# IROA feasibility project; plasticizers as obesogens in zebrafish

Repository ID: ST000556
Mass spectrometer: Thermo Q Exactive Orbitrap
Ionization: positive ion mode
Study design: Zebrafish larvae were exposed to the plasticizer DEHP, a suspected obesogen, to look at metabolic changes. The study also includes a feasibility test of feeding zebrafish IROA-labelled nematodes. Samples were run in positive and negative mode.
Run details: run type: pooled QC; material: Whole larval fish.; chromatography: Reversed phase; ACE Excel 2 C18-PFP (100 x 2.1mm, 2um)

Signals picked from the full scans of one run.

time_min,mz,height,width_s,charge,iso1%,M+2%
8.42,143.045,6.0e5,2,-,-,-
8.42,118.065,5.6e5,2,1,10,-
8.42,227.128,5.5e5,2,1,16,-
8.42,266.069,4.0e5,3,1,14,-
8.42,413.057,3.7e5,2,1,16,-
8.42,419.074,2.6e5,2,1,24,-
8.42,205.097,2.5e5,3,-,-,-
8.42,282.041,1.8e5,2,-,-,-
8.42,122.030,1.4e5,2,-,-,-
8.42,299.114,1.1e6,2,2,30,-
8.42,163.057,1.1e6,2,2,14,-
8.42,133.538,9.9e5,2,-,-,-
8.42,216.123,9.8e5,2,1,12,-
8.42,218.138,9.3e5,3,-,-,-
8.42,146.063,4.8e5,2,-,-,-
8.42,232.986,3.4e5,2,-,-,-
8.42,226.584,3.4e5,2,2,28,-
8.42,599.145,3.4e5,2,1,33,6
8.42,373.184,3.0e5,1,1,18,-
8.42,266.139,3.0e5,2,1,21,-
8.42,162.038,2.9e5,2,-,-,-
8.42,246.132,2.7e5,2,-,-,-
8.42,267.994,2.7e5,3,1,9,-
8.42,454.085,2.1e5,2,-,-,-
8.42,145.047,2.1e5,3,-,-,-
8.42,133.065,1.9e5,2,-,-,-
8.42,198.081,1.8e5,2,2,26,-
8.42,141.525,1.6e5,2,-,-,-
8.42,134.555,1.4e5,2,-,-,-
8.42,426.096,1.4e5,2,-,-,-
8.43,143.106,7.1e5,2,1,9,-
8.43,79.054,6.1e5,2,1,5,-
8.43,101.023,5.5e5,2,-,-,-
8.43,225.052,5.5e5,3,1,12,10
8.43,174.565,3.6e5,3,2,24,-
8.43,247.127,3.4e5,2,1,14,-
8.43,156.048,2.6e5,2,-,-,-
8.43,230.138,2.3e5,3,-,-,-
8.43,411.133,1.9e5,2,1,27,-
8.43,251.185,1.9e5,3,-,-,-
